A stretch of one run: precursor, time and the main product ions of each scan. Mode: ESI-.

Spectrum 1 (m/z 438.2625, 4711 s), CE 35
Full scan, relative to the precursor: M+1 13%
241.2094:100

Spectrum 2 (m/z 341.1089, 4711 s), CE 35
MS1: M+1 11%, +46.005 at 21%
325.2548:22 323.3830:98 305.3029:15 297.1458:25 295.3645:14 279.3013:23 185.0802:15 184.0349:33 182.9476:44 178.9709:100 160.9932:17 143.0281:21 118.9034:20 113.0391:13

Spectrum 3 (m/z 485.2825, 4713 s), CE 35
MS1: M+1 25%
471.3461:50 470.2917:100 469.3493:40 468.3192:5 455.3752:5 430.2650:28 429.3221:39 428.2076:19 423.3857:5 422.4108:40 421.4315:22 414.3402:5 281.1805:20 280.1433:37

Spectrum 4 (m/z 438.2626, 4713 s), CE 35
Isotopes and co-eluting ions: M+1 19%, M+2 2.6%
241.1772:100 196.0562:3

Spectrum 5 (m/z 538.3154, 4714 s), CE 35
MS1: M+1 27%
494.0604:3 478.2492:100

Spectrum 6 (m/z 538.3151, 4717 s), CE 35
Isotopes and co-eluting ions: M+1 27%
478.3514:100

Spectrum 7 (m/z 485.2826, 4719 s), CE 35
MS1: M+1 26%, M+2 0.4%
471.3100:8 470.2936:61 469.3189:100 455.3213:5 430.4549:5 429.2784:37 428.2694:24 427.4872:8 422.4139:9 421.3671:47 413.3050:6 280.1405:47 256.2690:14 255.2608:8

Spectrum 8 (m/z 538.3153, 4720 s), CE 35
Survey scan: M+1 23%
494.3115:3 478.3434:100

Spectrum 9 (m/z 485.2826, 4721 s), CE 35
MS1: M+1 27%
471.4068:6 470.3476:56 469.3371:100 455.3503:7 429.3056:37 428.3233:22 427.2728:6 422.4198:10 421.4027:43 413.2398:8 281.2393:6 280.1027:44 256.2770:15 255.2958:7

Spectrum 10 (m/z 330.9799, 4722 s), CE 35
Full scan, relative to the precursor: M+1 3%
314.0129:3 313.2547:100 312.2198:9 311.0501:2 287.1251:3 286.2099:2 284.9371:10 181.0414:2

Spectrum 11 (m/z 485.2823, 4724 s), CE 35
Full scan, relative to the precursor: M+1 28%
471.3877:8 470.3135:68 469.2814:100 455.2548:7 430.3134:7 429.3163:39 428.2523:27 427.2405:6 422.4650:12 421.3654:43 413.2387:7 281.2375:4 280.1835:49 255.2549:5

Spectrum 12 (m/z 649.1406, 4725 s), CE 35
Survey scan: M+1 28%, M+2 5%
631.9503:2 606.2643:100 605.5836:17 565.0730:3 486.7419:3 431.4725:3

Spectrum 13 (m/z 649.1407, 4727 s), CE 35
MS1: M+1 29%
605.1992:100

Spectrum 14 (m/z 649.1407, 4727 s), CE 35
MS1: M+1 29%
613.6437:3 606.0938:100 604.6175:4 589.7616:2 460.1860:2 259.2016:2

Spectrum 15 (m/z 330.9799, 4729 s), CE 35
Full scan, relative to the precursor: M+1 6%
315.2159:2 313.3516:100 312.7238:36 291.2760:4 287.2916:8 286.2687:3 285.1014:10 282.0852:5 253.2963:4 242.8107:3 202.1551:5 181.0640:12 112.9973:2

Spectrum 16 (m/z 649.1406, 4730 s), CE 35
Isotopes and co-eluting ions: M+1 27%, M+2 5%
605.2290:100

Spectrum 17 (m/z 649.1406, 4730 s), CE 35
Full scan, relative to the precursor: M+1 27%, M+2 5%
606.1993:100 466.3032:2

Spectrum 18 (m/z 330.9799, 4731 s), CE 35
313.3026:100 312.1315:9 303.2892:5 299.2479:3 295.2201:2 287.1690:13 283.3454:3 269.1472:6 243.0035:5 208.9224:3 181.0440:15 118.9850:3

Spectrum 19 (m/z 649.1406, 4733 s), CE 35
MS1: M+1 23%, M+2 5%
605.1559:100 588.0895:2

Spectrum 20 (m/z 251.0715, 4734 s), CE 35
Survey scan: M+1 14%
233.1593:52 223.1391:100 222.0769:64 209.0754:15 208.1241:64 207.1537:88 193.1750:48 179.1536:14

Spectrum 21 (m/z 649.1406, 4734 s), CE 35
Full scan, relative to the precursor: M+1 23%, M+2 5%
633.1826:20 607.1932:100 605.4287:12 604.3712:15 590.9340:7 588.0226:4 571.4203:8 560.6136:6 548.3387:5 521.1440:6 488.4896:5 461.1839:4 325.0435:5 315.2260:10

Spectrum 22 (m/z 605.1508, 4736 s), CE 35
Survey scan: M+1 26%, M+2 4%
563.1649:66 545.2651:29 473.1783:32 455.2519:3 443.2474:5 311.0861:5 269.0716:100

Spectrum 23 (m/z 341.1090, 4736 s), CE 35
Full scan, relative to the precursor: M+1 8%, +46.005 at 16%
325.3744:15 323.3474:38 305.1676:5 297.3325:14 294.9987:5 279.3456:8 185.0420:12 183.9762:15 183.0508:20 179.0601:100 161.0221:19 142.9998:21 118.9980:13 113.0175:16

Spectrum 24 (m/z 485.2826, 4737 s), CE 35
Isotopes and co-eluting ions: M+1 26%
471.2992:40 470.3566:100 469.3377:41 468.5580:6 430.2610:29 429.3162:31 428.3568:15 423.4483:11 422.4362:34 421.4108:20 414.3831:6 413.2401:5 281.1364:17 280.2285:40

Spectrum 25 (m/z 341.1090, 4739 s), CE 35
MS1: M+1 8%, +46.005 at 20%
325.3579:9 323.3108:41 322.2784:6 297.1638:9 295.2074:6 183.9875:17 183.0956:17 179.0208:100 160.9014:17 143.0332:14 131.0131:9 118.8676:14 113.0520:13 100.9977:5

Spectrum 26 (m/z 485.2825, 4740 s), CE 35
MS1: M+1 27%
471.3277:43 470.2819:100 469.2896:26 456.3712:4 431.2920:5 430.2870:25 429.3480:33 428.4270:12 423.3982:6 422.4619:36 421.3911:10 414.3702:6 281.2711:21 280.1079:34

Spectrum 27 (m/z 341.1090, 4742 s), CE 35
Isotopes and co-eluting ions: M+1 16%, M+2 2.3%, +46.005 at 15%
325.3351:12 323.2198:38 297.2642:12 295.3563:9 279.2996:8 185.0399:9 184.0990:21 183.0947:23 178.9964:100 160.9103:21 142.9815:26 118.9774:14 113.0111:24 100.9637:7

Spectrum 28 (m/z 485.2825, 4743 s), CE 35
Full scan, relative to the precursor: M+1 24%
472.4140:5 471.3252:55 470.3624:100 469.3871:32 456.3815:7 455.1470:4 430.2586:28 429.3123:29 428.2803:18 422.4435:47 421.4065:10 414.3194:4 281.1795:22 280.1546:32

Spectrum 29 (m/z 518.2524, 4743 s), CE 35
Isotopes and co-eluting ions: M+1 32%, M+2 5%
501.4972:5 474.6725:3 472.2109:3 431.3263:100 152.9917:8

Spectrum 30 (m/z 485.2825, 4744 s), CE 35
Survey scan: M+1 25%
471.2853:10 470.3506:62 469.3074:100 455.2474:5 430.3621:7 429.2399:34 428.3410:24 427.4480:7 422.4537:10 421.3945:42 413.2544:8 281.2540:5 280.1398:47 255.2638:6

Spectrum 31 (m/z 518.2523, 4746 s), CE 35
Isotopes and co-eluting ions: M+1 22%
501.4839:5 500.4057:2 481.8083:3 475.4337:2 472.3643:3 431.2388:100 152.9809:10

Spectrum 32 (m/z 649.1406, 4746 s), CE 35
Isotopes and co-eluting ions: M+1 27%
620.4030:5 614.7663:9 609.4498:6 607.2783:100 604.6094:8 593.2934:5 589.6912:9 578.4013:9 571.3934:12 551.3814:7 498.1928:8 489.3356:13 449.4474:6 300.1619:6

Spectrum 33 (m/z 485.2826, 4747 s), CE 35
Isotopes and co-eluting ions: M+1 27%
471.3817:8 470.2931:65 469.2877:100 455.2923:6 430.3084:8 429.2792:35 428.2820:26 427.4465:8 422.3828:13 421.3687:51 413.2483:6 280.1422:46 256.2865:8 255.2520:5

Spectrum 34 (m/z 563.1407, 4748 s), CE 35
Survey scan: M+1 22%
443.2102:3 431.1014:26 269.1045:100

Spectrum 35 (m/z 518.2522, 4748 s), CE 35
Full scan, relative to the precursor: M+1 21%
501.4016:4 482.0445:4 431.2414:100 253.2387:2 152.9847:15

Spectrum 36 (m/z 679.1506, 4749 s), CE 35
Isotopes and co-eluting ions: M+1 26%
635.2589:100 629.4357:3 619.6459:3 605.2055:3 594.3239:3 583.5042:3 503.5894:2 440.0049:3

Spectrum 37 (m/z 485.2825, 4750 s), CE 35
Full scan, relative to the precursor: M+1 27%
471.4333:9 470.2989:69 469.2987:100 467.3977:3 455.3611:8 430.3597:6 429.3447:37 428.2884:23 427.3171:4 421.3648:45 413.3110:8 386.2440:6 281.2578:7 280.1755:51

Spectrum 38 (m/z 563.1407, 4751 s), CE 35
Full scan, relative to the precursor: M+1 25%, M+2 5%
431.2331:17 413.2760:2 311.2074:3 269.0741:100

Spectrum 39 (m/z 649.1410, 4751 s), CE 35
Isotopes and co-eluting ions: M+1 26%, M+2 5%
632.1605:3 606.1625:100 604.6047:3 603.2164:4 602.2228:3 504.7185:3

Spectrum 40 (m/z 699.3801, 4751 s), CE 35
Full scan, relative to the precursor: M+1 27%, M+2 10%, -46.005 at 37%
682.3566:3 681.3391:4 653.2608:100 652.6454:8 630.3851:2 555.1118:2 414.9177:3 397.1618:6 279.3063:7

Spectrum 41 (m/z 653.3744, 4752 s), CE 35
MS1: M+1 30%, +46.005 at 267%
607.2791:5 415.1279:38 397.1054:100 311.1885:2 305.1797:6 287.0499:4 235.1374:8

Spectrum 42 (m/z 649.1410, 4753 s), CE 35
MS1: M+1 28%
631.0726:3 607.1982:2 605.2165:100

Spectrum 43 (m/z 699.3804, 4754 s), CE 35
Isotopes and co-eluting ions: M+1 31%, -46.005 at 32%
653.2202:100 415.2584:2 397.1704:9 279.1233:4

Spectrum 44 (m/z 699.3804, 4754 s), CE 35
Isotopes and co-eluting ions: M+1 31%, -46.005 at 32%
693.5078:3 683.3873:3 682.2681:2 681.5419:3 654.2646:100 653.2599:31 580.0497:2 467.2659:4 449.1830:2 419.2028:4 397.3477:4 370.3489:3 280.2730:5 279.3191:6

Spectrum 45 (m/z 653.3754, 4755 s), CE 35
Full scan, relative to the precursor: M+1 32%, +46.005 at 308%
607.0634:2 415.2422:42 397.2844:100 305.1390:6 287.2748:3 235.1591:6

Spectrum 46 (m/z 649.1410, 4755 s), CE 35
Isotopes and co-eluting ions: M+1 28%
631.6172:3 609.1346:4 606.1843:100 604.4174:8 603.5424:4 590.3741:6 564.5526:3 527.7407:2 503.9907:4 495.3313:2 420.4522:2

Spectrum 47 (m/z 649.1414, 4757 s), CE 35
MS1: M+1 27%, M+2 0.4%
605.1166:100

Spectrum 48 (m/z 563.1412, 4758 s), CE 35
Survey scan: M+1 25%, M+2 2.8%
443.1765:4 431.2446:17 311.1969:3 269.1765:100

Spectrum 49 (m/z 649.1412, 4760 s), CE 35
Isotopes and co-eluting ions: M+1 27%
605.1697:100 588.3875:3

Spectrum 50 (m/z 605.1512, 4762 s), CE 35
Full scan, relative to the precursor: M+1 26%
563.1843:73 545.1524:36 473.2369:33 443.1609:5 311.1505:4 269.0804:100

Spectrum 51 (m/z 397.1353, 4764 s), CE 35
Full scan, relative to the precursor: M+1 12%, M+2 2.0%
379.0915:46 361.2415:41 353.1778:18 323.0500:39 305.2109:30 287.2177:14 277.1034:22 253.0442:15 244.9651:10 235.1590:100 161.0743:23 142.9148:14 125.0224:13 119.0149:11

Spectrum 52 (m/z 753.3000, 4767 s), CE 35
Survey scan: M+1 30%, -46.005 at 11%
736.0892:5 735.2736:25 732.7806:4 714.6135:7 707.3398:100 690.1127:6 685.5150:5 652.2654:4 557.6143:8 539.4985:4 533.2828:4 495.2113:5 473.6655:5 317.1392:5

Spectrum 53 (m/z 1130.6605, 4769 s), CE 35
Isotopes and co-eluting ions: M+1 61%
1112.5576:75 1086.5725:66 1062.8330:44 1001.4617:100 930.9872:24 897.4415:17 837.4419:52 823.4756:43 616.3069:35

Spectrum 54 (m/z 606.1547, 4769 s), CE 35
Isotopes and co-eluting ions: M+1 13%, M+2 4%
564.2083:92 563.4156:25 560.3275:18 546.3509:46 545.6552:9 474.1059:53 473.2698:15 444.2386:6 312.0330:4 311.0956:2 270.1080:100 269.0717:91

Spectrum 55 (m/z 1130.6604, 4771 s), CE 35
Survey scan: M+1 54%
1094.0159:36 984.8955:39 821.6071:100 764.3152:30 609.3160:60 594.3214:69 579.4039:55 476.2688:62

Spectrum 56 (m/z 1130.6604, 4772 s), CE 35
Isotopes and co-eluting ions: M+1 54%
1113.5339:39 1112.0769:29 1099.2258:75 1087.5981:59 1051.0280:46 987.0955:52 954.0961:61 896.1697:36 858.3435:49 782.6982:100 476.4461:85 391.3066:33

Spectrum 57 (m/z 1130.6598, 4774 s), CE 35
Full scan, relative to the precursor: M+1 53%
1112.6841:39 1098.5566:78 1068.7679:99 1029.8369:100 836.7670:53 609.2080:45 574.4379:52 476.3819:54

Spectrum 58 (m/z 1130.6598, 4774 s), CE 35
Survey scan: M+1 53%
1113.3844:100 1111.8915:30 1093.1515:33 1087.5059:23 1035.8606:63 1002.5667:55 819.1725:68 706.5250:35 607.1445:30 477.1096:56

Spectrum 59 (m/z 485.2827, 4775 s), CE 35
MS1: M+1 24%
471.3324:10 470.3328:59 469.3216:100 455.2939:6 430.2965:5 429.3412:29 428.4231:24 427.2108:6 422.4318:12 421.3958:47 413.3598:6 386.2870:5 281.2242:7 280.1006:47

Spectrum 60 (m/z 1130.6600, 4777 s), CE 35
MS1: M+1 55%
1113.4152:100 1068.0404:51 936.3550:57 930.6216:85 857.5284:79 608.2637:36

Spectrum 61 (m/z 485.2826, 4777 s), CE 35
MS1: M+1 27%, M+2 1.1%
471.3464:11 470.3311:63 469.2818:100 455.3883:7 430.3430:6 429.2818:39 428.2669:21 427.3625:7 422.4429:10 421.3791:46 413.3216:6 386.2613:3 281.1732:4 280.1764:45

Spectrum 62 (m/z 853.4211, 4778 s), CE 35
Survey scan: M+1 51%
835.4727:100 817.4135:21 809.2041:13 807.2160:19 793.3810:43 791.4417:38 775.3508:26 773.5476:36 761.6179:15 735.4858:54 717.5698:16 704.7747:14 621.1544:20 541.2804:16

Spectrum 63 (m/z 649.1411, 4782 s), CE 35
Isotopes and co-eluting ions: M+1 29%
605.2408:100

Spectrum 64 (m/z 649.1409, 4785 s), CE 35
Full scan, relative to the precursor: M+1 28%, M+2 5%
605.1710:100 588.3114:3

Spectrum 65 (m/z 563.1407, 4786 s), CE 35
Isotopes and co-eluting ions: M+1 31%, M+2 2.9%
443.2302:4 431.1139:22 413.1997:2 311.0027:4 269.0765:100

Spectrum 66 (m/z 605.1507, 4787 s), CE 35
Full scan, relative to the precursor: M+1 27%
563.1900:54 545.2252:22 473.1961:32 455.1890:2 443.1501:5 311.1331:4 269.0512:100

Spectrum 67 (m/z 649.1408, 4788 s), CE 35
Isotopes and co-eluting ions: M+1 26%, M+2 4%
605.1743:100

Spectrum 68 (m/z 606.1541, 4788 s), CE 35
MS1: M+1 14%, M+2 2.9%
564.2925:80 563.3704:22 560.2958:12 546.2093:34 545.3192:9 474.1542:46 473.1828:13 456.3986:3 444.1503:7 443.1708:2 312.1315:4 311.0573:4 270.0504:96 269.1213:100

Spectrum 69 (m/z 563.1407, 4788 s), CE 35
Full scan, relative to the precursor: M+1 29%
443.1990:3 431.2520:20 311.1729:2 269.1157:100

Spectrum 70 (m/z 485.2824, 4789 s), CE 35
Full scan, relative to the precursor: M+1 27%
471.3947:10 470.3125:63 469.3078:100 455.3827:6 430.3074:6 429.2748:30 428.2827:27 427.2734:6 422.4843:13 421.3445:47 413.3275:7 372.0677:3 281.0976:6 280.1034:45

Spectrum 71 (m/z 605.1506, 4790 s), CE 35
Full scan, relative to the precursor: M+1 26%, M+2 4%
563.1785:57 545.2091:24 473.1301:31 455.1097:3 443.1471:5 311.1099:5 269.0967:100

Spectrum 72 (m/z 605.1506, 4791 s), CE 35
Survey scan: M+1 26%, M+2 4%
564.2864:69 563.2438:21 560.2720:7 546.2845:27 545.3413:12 474.2728:35 473.1570:19 456.2405:3 444.2260:5 443.2125:3 311.2242:4 270.1719:74 269.0510:100

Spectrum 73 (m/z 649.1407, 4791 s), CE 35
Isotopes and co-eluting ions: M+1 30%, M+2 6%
631.3536:3 612.2977:2 606.2628:100 604.6795:5 603.8524:5 590.4344:4

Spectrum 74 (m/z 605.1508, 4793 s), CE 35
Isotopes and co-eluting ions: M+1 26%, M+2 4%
563.1738:61 545.2377:26 473.1412:32 455.1220:3 443.1718:5 311.1791:4 269.0915:100

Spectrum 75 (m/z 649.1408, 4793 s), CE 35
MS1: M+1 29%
632.2631:4 631.2636:5 615.5161:2 613.9867:7 606.3118:100 605.7039:13 604.1715:5 603.2490:2 591.7327:4 529.4832:4 527.1324:2 504.5382:4 410.2097:3

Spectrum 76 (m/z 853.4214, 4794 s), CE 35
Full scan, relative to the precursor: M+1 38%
835.2049:100 817.1410:37 809.5055:29 793.2773:83 791.4246:26 775.5322:88 773.3189:30 763.2833:27 749.2386:35 735.6728:49 735.0350:36 717.4893:33 703.2812:28 679.2417:34

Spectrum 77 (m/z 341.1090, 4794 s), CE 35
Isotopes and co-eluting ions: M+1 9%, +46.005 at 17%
325.2832:13 323.3494:32 322.3360:8 297.1605:8 281.1768:4 185.0589:9 184.0363:13 182.9495:19 179.0261:100 160.9760:21 149.0068:6 143.0681:13 118.9988:16 113.0233:19

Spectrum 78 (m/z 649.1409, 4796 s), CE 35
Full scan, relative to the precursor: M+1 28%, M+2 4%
631.2173:2 621.9472:2 613.2162:2 606.2135:100 579.5911:3

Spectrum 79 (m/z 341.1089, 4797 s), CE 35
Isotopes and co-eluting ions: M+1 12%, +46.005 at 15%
325.3481:14 323.2840:39 297.3087:13 279.2028:7 185.1008:14 184.1149:20 183.1054:16 179.0253:100 160.9459:19 143.0428:18 131.0264:6 119.0253:14 113.0393:23 100.9781:6

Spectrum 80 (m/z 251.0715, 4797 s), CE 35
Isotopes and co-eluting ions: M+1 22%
235.2238:15 233.1905:47 223.1567:79 222.1439:46 209.1518:45 208.1761:57 207.1247:100 205.1740:35 192.9623:15 182.8146:11 179.0128:13 175.1786:11 163.0053:22 137.1664:24

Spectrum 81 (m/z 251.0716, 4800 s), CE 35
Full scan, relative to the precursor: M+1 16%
234.9707:18 233.1524:19 223.2275:100 222.1887:36 209.0519:25 208.0851:48 193.1185:9 191.1650:15 181.2245:12 179.2272:14 177.1080:10 166.9253:8 163.0697:11 153.0109:8

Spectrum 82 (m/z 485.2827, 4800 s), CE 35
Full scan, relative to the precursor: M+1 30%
472.4313:4 471.3911:42 470.2812:100 469.4132:21 456.2085:14 430.3508:25 429.2763:24 428.3141:11 423.4370:8 422.4148:42 421.3717:15 415.3033:5 281.3127:19 280.1549:22

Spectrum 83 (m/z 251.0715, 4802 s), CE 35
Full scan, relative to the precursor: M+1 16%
233.2410:69 223.1174:73 222.2104:31 221.2534:7 208.9011:13 208.0745:28 207.1075:100 206.1794:10 205.0787:14 193.9457:15 192.9648:14 165.1588:13 163.1339:8 93.1304:9

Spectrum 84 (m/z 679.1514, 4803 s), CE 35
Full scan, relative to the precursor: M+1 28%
661.3647:5 635.2186:100 605.1449:3 528.9105:3 447.3498:2 429.3276:3 249.2622:5

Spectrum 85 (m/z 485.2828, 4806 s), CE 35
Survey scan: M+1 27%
471.4300:41 470.3293:100 469.3667:29 456.1950:11 450.2643:7 430.2829:25 429.2885:42 428.3620:19 422.4164:47 421.4015:9 413.2283:6 372.3103:6 281.1638:25 280.0771:40

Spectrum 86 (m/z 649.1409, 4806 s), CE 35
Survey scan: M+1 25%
633.0930:9 629.7797:7 609.2866:13 607.3688:100 606.7361:8 605.1455:26 593.4984:10 578.5242:8 571.5392:18 489.2651:18 485.7827:10 453.1255:8 447.2618:12 404.0194:8

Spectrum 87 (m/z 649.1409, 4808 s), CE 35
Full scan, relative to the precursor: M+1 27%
605.2473:100 588.2711:3

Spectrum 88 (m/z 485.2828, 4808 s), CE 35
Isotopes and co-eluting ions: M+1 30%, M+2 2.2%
471.3465:8 470.3020:58 469.3374:100 455.2906:4 430.2173:7 429.3133:36 428.2435:21 427.3625:7 422.3845:9 421.3044:42 413.3983:7 386.1216:3 281.2975:5 280.2009:43

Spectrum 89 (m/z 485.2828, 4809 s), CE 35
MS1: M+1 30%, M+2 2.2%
472.3356:6 471.4538:47 470.3268:100 469.4568:21 456.2470:5 430.2690:26 429.3098:22 428.4866:18 423.4824:7 422.4409:40 421.4211:8 414.2935:5 281.1659:16 280.0933:26

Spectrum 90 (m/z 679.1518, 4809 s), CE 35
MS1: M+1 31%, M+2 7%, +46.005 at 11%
635.2045:100 605.4686:3 599.5662:3 557.2458:2 447.1702:4 429.4581:2 385.3229:5 279.2564:2 249.2219:3

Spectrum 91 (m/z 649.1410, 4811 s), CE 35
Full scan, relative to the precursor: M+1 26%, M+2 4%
605.2493:100

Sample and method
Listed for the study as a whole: Petroselinum crispum, blank sample
Mass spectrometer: LTQ-FT (Thermo Fisher Scientific)
Run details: tissue: shoot; cultivar: Paramount; treatment: greenhouse grown, 34S labeled; organism: Petroselinum crispum
Dataset: LC-MS analysis of parsley
Repository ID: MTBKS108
